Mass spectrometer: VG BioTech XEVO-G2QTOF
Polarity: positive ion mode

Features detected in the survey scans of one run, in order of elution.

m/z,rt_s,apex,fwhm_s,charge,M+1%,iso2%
414.230,253,1.8e2,3,-,-,-
920.511,253,1.6e2,3,-,-,-
287.048,253,1.5e2,3,-,-,-
582.207,253,1.1e2,3,-,-,-
186.953,254,2.2e2,4,-,-,-
625.145,254,2.2e2,3,-,-,-
666.197,254,1.3e2,4,-,-,-
509.184,254,1.2e2,5,-,-,-
625.175,255,2.5e2,3,-,-,-
653.241,255,1.1e2,4,-,-,-
742.477,256,2.2e2,3,1,73,-
581.202,256,2.0e2,5,-,-,-
632.219,256,3.5e2,5,-,-,-
527.191,256,3.4e2,4,-,-,-
303.043,256,3.3e2,5,-,-,-
163.043,256,2.2e2,5,-,-,-
465.102,257,2.2e2,5,-,-,-
197.116,257,1.8e2,6,-,-,-
109.100,257,1.4e2,6,-,-,-
511.199,257,3.3e2,4,1,50,-
255.159,257,2.6e2,4,-,-,-
1173.383,257,1.9e2,2,-,-,-
233.114,257,1.2e2,6,-,-,-
763.144,258,2.1e2,3,-,-,-
591.160,259,2.8e2,2,-,-,-
163.039,259,2.0e2,9,-,-,-
755.420,259,1.7e2,3,-,-,-
130.963,259,2.1e2,5,-,-,-
195.135,259,1.5e2,3,-,-,-
655.168,260,2.5e2,4,-,-,-
765.153,260,1.2e2,6,-,-,-
529.216,260,4.1e2,5,-,-,-
637.170,260,1.9e2,5,-,-,-
141.091,261,2.7e2,10,-,-,-
593.375,261,2.5e2,6,-,-,-
181.120,261,1.2e2,14,-,-,-
149.129,261,1.1e2,5,-,-,-
450.114,262,2.6e2,5,-,-,-
134.101,262,1.1e2,5,-,-,-
137.096,262,3.7e2,4,-,-,-
596.405,262,3.0e2,5,-,-,-
596.427,262,1.8e2,5,-,-,-
127.038,264,1.5e2,4,-,-,-
185.117,264,1.2e2,9,-,-,-
399.210,264,1.1e2,4,-,-,-
158.002,264,1.3e2,8,-,-,-
303.053,264,1.2e2,5,-,-,-
159.964,264,1.2e2,6,-,-,-
171.993,265,2.5e2,4,-,-,-
186.954,265,2.4e2,15,-,-,-
744.532,265,1.7e2,2,-,-,-
745.133,265,2.6e2,3,-,-,-
251.131,265,1.7e2,5,-,-,-
128.946,265,1.5e2,6,-,-,-
870.530,266,2.2e2,2,-,-,-
199.988,266,1.8e2,5,-,-,-
254.148,266,1.5e2,4,-,-,-
744.943,266,3.5e2,5,-,-,-
930.677,266,2.2e2,4,-,-,-
141.960,266,1.8e2,11,-,-,-
113.963,266,1.5e2,7,-,-,-
744.726,267,2.3e2,8,-,-,-
141.957,267,1.4e2,16,-,-,-
409.169,268,3.2e2,4,-,-,-
816.256,268,3.0e2,4,-,-,-
837.295,268,1.9e2,7,1,58,-
837.258,268,1.4e2,6,-,-,-
973.413,268,1.3e2,6,-,-,-
588.272,268,1.3e2,3,-,-,-
509.172,268,1.2e2,8,-,-,-
1081.543,268,1.2e2,8,-,-,-
404.679,269,1.9e2,8,-,-,-
154.989,270,1.5e2,12,-,-,-
597.433,270,1.5e2,5,-,-,-
488.209,270,1.3e2,8,-,-,-
371.209,272,3.9e2,9,-,-,-
145.049,272,2.0e2,7,-,-,-
634.234,272,1.5e2,5,-,-,-
410.175,272,1.5e2,7,-,-,-
407.183,273,2.6e2,8,-,-,-
672.314,273,2.0e2,5,-,-,-
169.974,273,1.7e2,5,-,-,-
204.081,273,1.5e2,8,-,-,-
125.096,273,1.1e2,9,-,-,-
406.185,274,3.5e2,4,2,53,-
486.702,274,3.0e2,8,-,-,-
487.702,274,1.9e2,9,1,49,-
677.244,274,1.6e2,5,-,-,-
204.086,274,1.6e2,7,-,-,-
678.261,274,1.2e2,4,-,-,-
127.040,274,1.3e2,6,-,-,-
182.985,275,2.6e2,24,-,-,-
97.026,275,1.5e2,7,-,-,-
579.188,275,1.3e2,3,-,-,-
757.425,276,3.4e2,2,-,-,-
580.419,276,1.7e2,5,-,-,-
535.090,276,1.5e2,3,-,-,-
535.110,276,1.2e2,7,-,-,-
889.475,277,2.0e2,4,1,40,-
565.208,277,1.7e2,7,-,-,-
90.503,277,1.2e2,3,-,-,-
590.283,277,1.1e2,3,-,-,-
186.957,277,3.0e2,20,-,-,-
465.319,277,1.3e2,2,-,-,-
563.211,277,1.2e2,6,-,-,-
111.023,277,3.4e2,3,-,-,-
236.145,277,1.9e2,5,-,-,-
102.034,277,1.2e2,10,-,-,-
822.316,278,2.0e2,1,-,-,-
509.187,278,2.0e2,2,-,-,-
565.218,278,1.4e2,3,-,-,-
163.042,278,1.3e2,4,-,-,-
593.367,278,2.2e2,4,-,-,-
119.085,278,2.1e2,4,-,-,-
163.038,278,1.9e2,4,-,-,-
158.002,278,1.9e2,7,-,-,-
625.156,278,3.3e2,4,-,-,-
171.994,278,2.4e2,5,-,-,-
181.122,278,1.0e2,4,-,-,-
594.402,280,2.3e2,3,-,-,-
277.634,280,1.9e2,4,-,-,-
634.241,280,1.4e2,5,-,-,-
450.122,281,1.8e2,4,-,-,-
195.137,281,1.5e2,3,-,-,-
765.290,281,3.6e2,6,-,-,-
593.377,281,1.9e2,4,-,-,-
433.340,281,1.8e2,2,-,-,-
478.730,281,1.1e2,3,-,-,-
918.511,281,1.1e2,4,-,-,-
572.256,281,2.4e2,4,-,-,-
590.266,281,1.5e2,5,-,-,-
919.476,282,4.0e2,1,-,-,-
112.018,282,2.9e2,4,-,-,-
535.215,282,2.6e2,1,-,-,-
509.183,282,2.1e2,4,-,-,-
154.985,282,1.5e2,4,-,-,-
169.974,282,2.6e2,2,-,-,-
609.160,282,2.1e2,3,-,-,-
153.127,282,1.9e2,2,-,-,-
125.097,282,1.5e2,3,-,-,-
128.950,282,2.5e2,1,-,-,-
663.259,282,1.5e2,2,-,-,-
433.325,282,1.4e2,3,-,-,-
190.959,282,1.4e2,3,-,-,-
432.357,282,1.3e2,1,-,-,-
817.288,282,1.2e2,3,-,-,-
566.214,282,1.1e2,3,-,-,-
156.965,283,1.5e2,2,-,-,-
816.258,283,3.6e2,3,-,-,-
171.988,283,1.8e2,2,-,-,-
184.988,283,1.4e2,3,-,-,-
125.091,283,1.1e2,3,-,-,-
527.197,283,2.4e2,1,-,-,-
199.988,283,1.5e2,5,-,-,-
766.295,283,1.7e2,2,-,-,-
596.405,283,1.3e2,2,-,-,-
308.092,284,1.3e2,4,-,-,-
593.360,284,1.1e2,4,-,-,-
631.206,284,3.1e2,4,-,-,-
837.296,284,2.0e2,3,-,-,-
919.485,284,4.1e2,4,-,-,-
163.039,284,1.4e2,5,-,-,-
566.222,284,1.3e2,2,-,-,-
705.234,285,2.2e2,3,-,-,-
439.194,285,1.8e2,2,-,-,-
457.196,285,1.2e2,2,-,-,-
342.132,285,1.0e2,2,-,-,-
169.976,285,3.0e2,7,-,-,-
154.990,285,2.0e2,3,-,-,-
596.391,285,1.8e2,3,-,-,-
634.246,285,1.7e2,5,-,-,-
182.991,285,1.4e2,3,-,-,-
920.513,285,1.1e2,2,-,-,-
285.626,285,1.1e2,2,-,-,-
130.964,285,2.3e2,4,-,-,-
457.209,285,1.8e2,1,-,-,-
171.993,285,1.7e2,2,-,-,-
89.507,285,1.4e2,6,-,-,-
191.141,286,1.6e2,4,-,-,-
513.211,286,2.3e2,3,-,-,-
495.201,286,1.7e2,2,-,-,-
531.231,286,1.6e2,2,-,-,-
195.139,286,1.4e2,4,-,-,-
156.991,286,1.2e2,6,-,-,-
169.982,287,2.1e2,5,-,-,-
544.228,287,1.9e2,4,-,-,-
285.632,287,1.7e2,4,-,-,-
211.128,287,1.5e2,7,-,-,-
186.956,288,3.8e2,6,-,-,-
509.176,288,3.7e2,5,-,-,-
433.108,288,2.0e2,3,-,-,-
202.953,288,1.3e2,4,-,-,-
836.305,289,3.5e2,3,1,20,-
779.280,289,2.8e2,6,-,-,-
509.190,289,2.5e2,7,-,-,-
662.259,289,2.1e2,4,-,-,-
203.124,289,1.4e2,5,-,-,-
590.271,289,1.4e2,5,-,-,-
158.001,289,1.4e2,4,-,-,-
527.199,290,3.8e2,5,-,-,-
